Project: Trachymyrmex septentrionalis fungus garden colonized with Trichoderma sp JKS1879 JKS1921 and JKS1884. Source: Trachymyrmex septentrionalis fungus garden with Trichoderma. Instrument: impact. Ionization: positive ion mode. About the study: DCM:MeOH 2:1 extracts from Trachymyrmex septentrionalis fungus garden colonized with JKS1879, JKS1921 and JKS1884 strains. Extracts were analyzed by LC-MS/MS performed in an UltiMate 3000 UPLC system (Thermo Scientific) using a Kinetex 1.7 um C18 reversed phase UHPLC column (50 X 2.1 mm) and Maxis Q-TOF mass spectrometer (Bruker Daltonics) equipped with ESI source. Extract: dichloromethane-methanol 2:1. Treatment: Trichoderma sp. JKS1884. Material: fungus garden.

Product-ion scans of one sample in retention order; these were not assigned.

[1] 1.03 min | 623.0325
strong (>30%): 477.9879 540.0056 558.0161 623.0316
medium (5-30%): 331.9536 351.9584 393.9709 413.9750 415.9706 455.9871 457.9840 475.9936 541.0071
weak (<5%): 478.9853

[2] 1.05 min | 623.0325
strong (>30%): 477.9884 540.0052 558.0156 623.0326
medium (5-30%): 289.9451 331.9537 351.9586 393.9697 413.9771 415.9718 455.9858 457.9836 475.9931 541.0077

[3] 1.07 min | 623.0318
strong (>30%): 477.9888 540.0058 558.0164 623.0323
medium (5-30%): 289.9451 331.9523 351.9590 393.9704 413.9773 415.9716 455.9877 457.9826 475.9925 541.0087

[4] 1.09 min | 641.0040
strong (>30%): 602.0209
medium (5-30%): 280.0925 323.0691 391.9808 394.9791 455.8578 469.0049 518.9677 560.9957 582.0161 601.9622 603.0307 604.0110 640.9963

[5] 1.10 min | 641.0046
strong (>30%): 602.0240
medium (5-30%): 299.1689 432.1040 517.9996 540.0266 592.6116 603.0048 603.0336 620.9922 622.0416

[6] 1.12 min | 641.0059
strong (>30%): 602.0245
medium (5-30%): 158.0881 215.1397 388.9745 477.9866 517.9902 538.0095 540.0019 582.0214 601.9297 603.0259 604.0286 631.0082 641.0119

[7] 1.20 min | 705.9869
strong (>30%): 644.0073 705.9827
medium (5-30%): 199.0343 203.0314 214.0572 290.0141 459.1252 498.9978 602.0259 643.8465 643.9544 645.0113 685.9761

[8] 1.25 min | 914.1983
strong (>30%): 293.1733
medium (5-30%): 136.0768 291.1510 292.1508 294.1791 295.1169 295.1824 311.1215 475.1200 644.0242 644.2928 705.0096
weak (<5%): 295.1564 614.0071

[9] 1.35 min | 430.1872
strong (>30%): 203.0717 221.0795
medium (5-30%): 131.0915 143.0848 173.1297 191.1509 199.1110 203.1084 217.1228 222.0849 227.1059 235.1367 245.1204 263.1289

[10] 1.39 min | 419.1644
strong (>30%): 196.0607 208.0614 224.0548 242.0648
medium (5-30%): 178.0538 180.0297 186.0756 197.0642 216.0526 243.0702 260.0748 270.0600 287.0893 291.1333

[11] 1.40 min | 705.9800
strong (>30%): 644.0178
medium (5-30%): 201.1274 213.1234 263.0449 275.0524 333.1208 478.9489 582.0131 590.0973 602.0336 603.0125 622.0225 645.0134 705.9775

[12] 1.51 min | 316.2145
strong (>30%): 216.1243
medium (5-30%): 99.0499 102.0963 116.0742 121.0997 144.0642 156.0802 159.0634 171.1483 174.1335 176.0931 188.0709 199.1846 217.1230

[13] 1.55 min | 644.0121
strong (>30%): 602.0244 644.0097
medium (5-30%): 201.9591 239.1129 249.0490 291.0851 316.9456 413.0957 475.9879 518.0012 540.0091 543.3018 582.0207 603.0231

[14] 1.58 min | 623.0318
strong (>30%): 477.9888 540.0063 558.0168 623.0318
medium (5-30%): 289.9439 331.9555 351.9600 393.9696 413.9773 415.9718 455.9879 457.9835 475.9930 541.0081

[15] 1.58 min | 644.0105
strong (>30%): 602.0311 644.0105
medium (5-30%): 287.9254 328.1541 352.0598 361.0749 376.1515 398.1150 455.9820 518.0441 538.0085 542.0149 582.0063 619.9998

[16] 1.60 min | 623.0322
strong (>30%): 477.9893 540.0062 558.0173 623.0323
medium (5-30%): 289.9437 331.9540 351.9594 393.9695 413.9763 415.9719 455.9877 457.9810 475.9931 541.0087

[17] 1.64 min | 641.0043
strong (>30%): 602.0283
medium (5-30%): 263.1089 305.0826 413.0258 427.0889 435.9714 477.9765 537.9976 540.0092 582.0158 603.0301 604.0353 641.0090

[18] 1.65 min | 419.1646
strong (>30%): 178.0505 196.0609 224.0532 242.0662
medium (5-30%): 152.0688 180.0676 197.0664 206.0440 208.0623 214.0709 226.0676 252.0488 270.0619 287.0869

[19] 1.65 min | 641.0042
strong (>30%): 602.0291
medium (5-30%): 385.1374 418.1159 454.0916 463.0550 477.9937 485.1228 560.1305 562.0040 582.0078 599.4044 601.9565 603.0228 604.0405

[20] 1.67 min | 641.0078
strong (>30%): 602.0251
medium (5-30%): 182.0882 289.0988 301.0360 331.2297 463.8850 517.9805 518.0134 519.5770 561.0108 582.0098 602.9822 603.0448 637.9793

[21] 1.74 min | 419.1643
strong (>30%): 178.0531 196.0630 224.0563 242.0674
medium (5-30%): 122.0302 152.0757 180.0677 198.0804 208.0636 225.0632 241.0792 244.0788 260.0778 270.0564

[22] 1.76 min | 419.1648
strong (>30%): 178.0507 196.0620 224.0580 242.0669
medium (5-30%): 180.0657 197.0626 206.0544 208.0624 214.0742 216.0483 225.0597 226.0684 260.0764 270.0559

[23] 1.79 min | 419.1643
strong (>30%): 178.0528 196.0602 208.0631 224.0575 242.0673
medium (5-30%): 140.0382 150.0624 180.0661 184.0631 198.0402 214.0726 226.0700 270.0566 287.0880

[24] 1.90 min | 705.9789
strong (>30%): 602.0228 644.0147 705.9802
medium (5-30%): 116.0707 237.0681 397.0487 449.1542 517.9528 539.9930 562.0091 622.0304 645.0190 685.9614 685.9991

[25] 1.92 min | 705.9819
strong (>30%): 602.0199 644.0134 705.9756
medium (5-30%): 102.8539 183.0178 347.0764 437.9824 478.9597 540.0285 582.0123 622.0244 645.0353 685.9859 686.9763

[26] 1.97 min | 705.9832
strong (>30%): 602.0225 644.0075 705.9808
medium (5-30%): 173.1283 582.0289 603.0287 645.0070 646.0475 660.9780 685.9807
weak (<5%): 235.1144 541.9936 634.9698 689.0145

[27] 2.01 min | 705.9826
strong (>30%): 602.0165 644.0147 705.9732
medium (5-30%): 116.0781 210.0126 243.1303 246.8649 334.0880 453.9376 500.9681 577.9841 582.0099 622.0222 645.0151

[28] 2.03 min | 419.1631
strong (>30%): 178.0487 196.0607 221.0843 224.0569
medium (5-30%): 152.0680 157.1005 159.0804 171.1192 188.0652 199.1181 218.0838 225.0633 246.1252 263.1240

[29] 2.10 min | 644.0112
strong (>30%): 602.0253 644.0108
medium (5-30%): 125.9946 136.0798 250.0493 258.0753 315.1611 518.0004 520.0121 521.9998 537.9991 560.1804 582.0186 603.0140

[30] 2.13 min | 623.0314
strong (>30%): 477.9887 540.0062 558.0168 623.0326
medium (5-30%): 289.9436 331.9535 351.9581 393.9692 413.9756 415.9713 455.9871 457.9810 475.9927 541.0110

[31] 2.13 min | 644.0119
strong (>30%): 602.0244 644.0182
medium (5-30%): 305.0084 369.0970 466.2215 480.0081 512.5599 582.0209 603.0273 617.9527
weak (<5%): 132.9915 213.1220 387.9860 512.9236

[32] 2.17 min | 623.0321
strong (>30%): 477.9891 540.0057 558.0168 623.0322
medium (5-30%): 289.9426 331.9528 351.9586 393.9693 413.9754 415.9718 455.9865 457.9833 475.9933 541.0088

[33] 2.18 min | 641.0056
strong (>30%): 602.0201 603.0239
medium (5-30%): 200.9411 328.0161 383.1254 410.9669 538.0123 539.9997 582.0033 601.7827 641.0151
weak (<5%): 119.0437 443.9996 521.9977

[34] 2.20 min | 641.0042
strong (>30%): 602.0237
medium (5-30%): 285.0852 309.9561 348.0336 409.0712 422.9795 495.0795 538.0051 540.2561 553.1522 601.9526 603.0225 617.9628 641.0065

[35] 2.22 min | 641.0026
strong (>30%): 602.0184
medium (5-30%): 116.0749 192.0626 315.1366 325.0319 394.0986 395.0783 484.8368 497.0805 518.0042 540.0272 599.9645 603.0117 637.9724

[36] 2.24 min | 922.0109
strong (>30%): 922.0165
medium (5-30%): 705.1561 789.9907
weak (<5%): 229.0357 238.1434 303.1207 337.0843 420.9655 465.2192 500.6887 524.0542 677.9735 739.1753 835.9132

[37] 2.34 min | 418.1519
strong (>30%): 203.0719 217.1212 221.0820
medium (5-30%): 131.0876 147.0822 157.1034 159.0825 171.1155 189.1301 199.1151 227.1062 245.1174 249.0947 263.1289

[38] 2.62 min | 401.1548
strong (>30%): 220.0972
medium (5-30%): 157.1109 166.0497 178.0520 196.0614 209.1307 214.0722 221.1009 242.0634 270.0633
weak (<5%): 144.1077 187.1080 224.0585 269.9389

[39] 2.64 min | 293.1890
strong (>30%): 102.0964 202.1079
medium (5-30%): 123.1173 124.1087 145.0515 183.1166 193.1369 203.1135 204.1115 231.1186 256.9409 274.1375 291.1553
weak (<5%): 133.0720

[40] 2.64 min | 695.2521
strong (>30%): 359.1227
medium (5-30%): 191.0556 214.1225 219.0809 265.1158 271.1065 310.1708 347.0685 360.1220 361.1220 367.1080 429.1774 440.2238 622.0367

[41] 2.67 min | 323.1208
strong (>30%): 178.0515 191.0825
medium (5-30%): 107.0538 107.0919 119.0941 120.0845 129.1069 149.0120 153.0686 155.0834 166.0891 179.0376 206.0511 221.0521

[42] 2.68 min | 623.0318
strong (>30%): 477.9889 540.0052 558.0167 623.0317
medium (5-30%): 289.9431 331.9526 351.9605 393.9691 413.9758 415.9714 455.9868 457.9833 475.9932 541.0071

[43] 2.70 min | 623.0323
strong (>30%): 477.9895 540.0062 558.0160 623.0325
medium (5-30%): 289.9453 331.9531 351.9584 393.9696 413.9758 415.9716 455.9864 457.9824 475.9931 541.0077

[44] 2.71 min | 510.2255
strong (>30%): 221.0818 466.2358
medium (5-30%): 127.0350 175.0785 203.0713 217.1226 245.1199 263.1250 281.1336 389.1533 407.1640 408.1692 467.2390 468.2397

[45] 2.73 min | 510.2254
strong (>30%): 221.0837 466.2357
medium (5-30%): 127.0393 145.0470 186.1066 199.1107 203.0701 217.1254 235.1307 245.1165 263.1281 389.1507 407.1629 467.2373

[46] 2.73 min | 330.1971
strong (>30%): 110.0760 166.0613 237.1350 261.1331 279.1419
medium (5-30%): 116.0775 138.0714 171.1513 173.1300 209.1368 213.1267 220.1142 233.1402 251.1537

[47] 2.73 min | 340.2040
strong (>30%): 113.0647
medium (5-30%): 95.0549 115.0919 116.0772 195.1160 199.1109 199.1850 209.1279 212.1393 217.1317 219.0489 227.1389 275.1041 324.2008

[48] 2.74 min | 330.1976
strong (>30%): 110.0757 116.0752 166.0636 237.1340 261.1357 279.1425
medium (5-30%): 138.0699 171.1510 209.1392 213.1235 218.1302 220.1087 233.1400 251.1517

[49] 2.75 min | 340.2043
strong (>30%): 113.0641 195.1147 212.1389
medium (5-30%): 116.0743 171.1209 182.1182 194.1299 199.1792 203.0698 211.1561 217.1211 233.1035 323.2101 324.1933

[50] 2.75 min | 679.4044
strong (>30%): 113.0640 182.1206 679.4059
medium (5-30%): 195.1167 227.1353 245.1476 323.2095 324.1928 339.1923 341.2181 342.2247 549.3363 567.3527 661.3799

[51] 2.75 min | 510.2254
strong (>30%): 466.2365
medium (5-30%): 111.0602 127.0351 145.0466 203.0704 217.1235 221.0803 245.1200 263.1276 389.1463 407.1620 467.2418 468.2413
weak (<5%): 408.1671

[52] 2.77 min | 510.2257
strong (>30%): 466.2364
medium (5-30%): 127.0367 145.0469 203.0715 217.1229 221.0810 245.1176 263.1270 281.1364 389.1480 407.1620 467.2400 468.2427
weak (<5%): 111.0609

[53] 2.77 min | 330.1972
strong (>30%): 116.0748 166.0630 173.1309 233.1392 237.1358 261.1376 279.1448
medium (5-30%): 110.0752 116.1128 171.1495 209.1401 213.1227 220.1074 262.1407

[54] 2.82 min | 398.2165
strong (>30%): 118.0911 157.1353 221.0801
medium (5-30%): 116.0746 130.0865 131.0896 136.0808 171.1212 185.1291 203.0721 215.1391 217.1213 245.1201 398.2154

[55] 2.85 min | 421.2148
strong (>30%): 133.0537 144.1042 262.1286 263.1302
medium (5-30%): 189.1283 203.0738 213.0829 220.0995 221.0811 244.1210 247.0806 262.0862 264.0758 267.0637

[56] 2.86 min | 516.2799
strong (>30%): 236.1501
medium (5-30%): 221.0817 237.1558
weak (<5%): 143.1207 235.1386 263.1294 343.1144 516.2832

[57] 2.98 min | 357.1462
strong (>30%): 203.0715 217.1216 221.0813 245.1190
medium (5-30%): 147.0816 157.1031 171.1198 175.0782 177.0912 199.1123 201.1288 222.0862 227.1063 263.1267

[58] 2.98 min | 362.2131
strong (>30%): 114.1318 115.1357 171.1492 201.1246 344.1986
medium (5-30%): 120.0829 175.1212 183.1139 202.1276 214.0829 215.1415 218.1286 231.1112 257.1613

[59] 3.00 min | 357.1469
strong (>30%): 203.0717 221.0820
medium (5-30%): 131.0882 159.0815 171.1193 175.0772 177.0917 189.1277 199.1138 201.1266 217.1223 222.0840 245.1172 263.1292

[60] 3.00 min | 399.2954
strong (>30%): 201.1609
medium (5-30%): 104.1139 118.0899 171.1482 183.1524 202.1631 208.0601
weak (<5%): 116.0764 209.0631

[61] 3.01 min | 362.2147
strong (>30%): 114.1313 201.1251
medium (5-30%): 120.0832 171.1514 175.1240 183.1123 184.0943 185.1028 202.1277 214.0862 229.1184 231.1163 257.1625 344.1919

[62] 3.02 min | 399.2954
strong (>30%): 201.1604
medium (5-30%): 104.1125 114.0963 118.0908 171.1511 183.1485 199.1443 202.1647 208.0620
weak (<5%): 155.0817 213.1248 218.0446

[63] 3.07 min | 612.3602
strong (>30%): 183.1510 211.1454 324.2263
medium (5-30%): 116.0733 184.1620 203.0687 213.1207 217.1227 221.0834 245.1167 262.1328 289.1338 322.0848 325.2273

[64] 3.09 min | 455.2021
strong (>30%): 132.0831 178.0883 296.1125
medium (5-30%): 120.0848 179.0906 200.1400 228.1293 278.1013 291.1680 297.1150
weak (<5%): 105.0736 119.0379 130.0665 133.0871

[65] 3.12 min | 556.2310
strong (>30%): 203.0742 221.0830 276.1032 321.1306 556.2296
medium (5-30%): 131.0923 157.1065 217.1286 233.0992 245.1180 260.1272 261.0934 262.1001 281.1376

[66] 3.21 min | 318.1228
strong (>30%): 221.0818
medium (5-30%): 199.1146 201.1272 203.0704 217.1251 222.0852 235.1342 245.0452 245.1164 259.1300 263.1274 273.0393 293.1085 311.1179

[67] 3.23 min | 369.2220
strong (>30%): 114.1323 178.0507 234.1133
medium (5-30%): 100.1165 120.0871 175.1209 179.0550 206.0447 235.1170 266.0925 271.1741 358.2166 367.1750 367.2014

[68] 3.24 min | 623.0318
strong (>30%): 477.9882 540.0055 558.0163 623.0308
medium (5-30%): 289.9427 321.1310 331.9536 351.9593 393.9706 413.9765 415.9708 455.9865 475.9928 541.0072

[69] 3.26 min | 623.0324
strong (>30%): 477.9891 540.0063 558.0167 623.0327
medium (5-30%): 289.9429 331.9536 351.9590 393.9702 413.9754 415.9727 455.9882 457.9825 475.9937 541.0092

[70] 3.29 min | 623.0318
strong (>30%): 477.9908 540.0063 558.0161 623.0322
medium (5-30%): 289.9428 331.9528 351.9593 393.9698 413.9748 415.9728 455.9864 457.9831 475.9943 541.0101

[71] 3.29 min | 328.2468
strong (>30%): 114.1321
medium (5-30%): 115.1363 175.1204 185.1071 185.1646 199.1819 227.1773 271.1766 288.2036
weak (<5%): 100.1178 143.0858 158.0958 200.1835

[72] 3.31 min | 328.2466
strong (>30%): 114.1321
medium (5-30%): 100.1178 114.0962 115.1356 175.1205 185.1051 185.1680 199.1814 227.1729 288.2054
weak (<5%): 271.1783

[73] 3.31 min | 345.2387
strong (>30%): 114.1316 175.1200
medium (5-30%): 115.1359 120.0835 185.1056 217.1244 221.0809 233.1639 234.1687 239.1498 261.1625 271.1787 288.2014 297.1441

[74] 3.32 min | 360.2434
strong (>30%): 100.1162 114.1325 120.0855 130.1274 173.1350 175.1214 199.1819
medium (5-30%): 124.0430 163.0796 191.1395 200.1892 237.1609 245.1848 277.1575

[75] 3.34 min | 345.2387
strong (>30%): 114.1320 233.1649
medium (5-30%): 115.1363 120.0851 175.1215 185.1042 261.1593 271.1751 288.2032
weak (<5%): 234.1691 239.1494

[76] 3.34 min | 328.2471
strong (>30%): 114.1319
medium (5-30%): 100.1193 115.1359 175.1201 185.1023 185.1667 199.1774 213.1621 227.1780 266.0851 302.2166
weak (<5%): 130.1022 285.1418 288.2025

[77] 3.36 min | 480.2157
strong (>30%): 114.1323 125.0394 159.0832 173.1328 199.1148 203.0699 219.0498 227.1061 233.0975 245.1148 261.0954
medium (5-30%): 175.1222 217.1234 251.1143

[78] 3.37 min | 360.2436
strong (>30%): 114.1317
medium (5-30%): 100.1174 115.1344 120.0844 128.1115 136.0803 175.1201 202.1113 233.1698 249.1590 253.1663 277.1514 286.1931 302.2144

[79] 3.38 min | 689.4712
strong (>30%): 114.1323 402.2730 689.4708
medium (5-30%): 115.1361 175.1208 185.1065 261.1965 288.2019 289.1898 403.2764 515.3574 516.3606
weak (<5%): 210.1472 290.1931

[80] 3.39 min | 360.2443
strong (>30%): 114.1321
medium (5-30%): 100.1168 115.1341 136.0780 175.1210 185.1072 187.1434 216.1225 249.1605 277.1488 302.2182
weak (<5%): 125.0763 128.1126 130.1277

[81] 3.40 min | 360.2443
strong (>30%): 114.1321 136.0787
medium (5-30%): 100.1176 175.1213 185.1047 187.1453 199.1823 202.1091 249.1625 277.1539 285.1914 302.2211
weak (<5%): 159.0693 253.1683

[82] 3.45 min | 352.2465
strong (>30%): 114.1321
medium (5-30%): 100.1172 120.0845 175.1207 185.1023 233.1662 261.1617 285.1923 302.2165
weak (<5%): 101.1210 115.1342 234.1678 253.1649 281.0772

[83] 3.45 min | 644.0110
strong (>30%): 213.1234 257.1132
medium (5-30%): 102.0623 114.1335 128.0749 143.1213 214.1303 215.1420 221.0798 258.1160 342.1937 370.1936 602.0212 644.0018

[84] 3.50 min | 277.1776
strong (>30%): 166.0529 178.0518 234.1123 277.1768
medium (5-30%): 107.0567 124.0315 133.1064 147.0386 159.0838 164.0413 173.1273 197.1311 202.1073 259.0859

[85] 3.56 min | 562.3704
strong (>30%): 100.1164 114.1327 233.1651 234.1132 235.1169 562.3715
medium (5-30%): 120.0852 175.1202 178.0525 185.1052 280.1191 285.1933 302.2179 388.2616

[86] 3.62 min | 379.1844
strong (>30%): 220.0970 234.1144
medium (5-30%): 166.0523 178.0512 221.0988 235.1172
weak (<5%): 164.0360 179.0562

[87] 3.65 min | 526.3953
strong (>30%): 215.1758
medium (5-30%): 118.1276 199.1801 216.1774 227.1767
weak (<5%): 114.1324 197.1668 302.1493

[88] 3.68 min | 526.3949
strong (>30%): 215.1769
medium (5-30%): 114.1297 128.1470 157.1048 185.0737 197.1591 199.1806 216.1786 221.0838 227.1775 246.0374 250.0883 277.1427 302.1509

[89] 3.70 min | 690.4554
strong (>30%): 114.1323 289.1891 402.2734 515.3617
medium (5-30%): 115.1347 261.1975 272.1586 290.1898 357.2185 403.2757 516.3613 690.4590
weak (<5%): 210.1478 227.1737

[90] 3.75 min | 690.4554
strong (>30%): 114.1325 289.1890 402.2722 515.3587
medium (5-30%): 115.1346 227.1758 261.1978 272.1636 290.1970 357.2149 403.2769 516.3626 517.3651 690.4590

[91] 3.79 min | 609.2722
strong (>30%): 221.0818
medium (5-30%): 203.0703 211.1430 217.1247 222.0848 235.1345 245.1163 246.1198 263.1291 281.1391 324.2267
weak (<5%): 131.0868 175.0757 227.1053
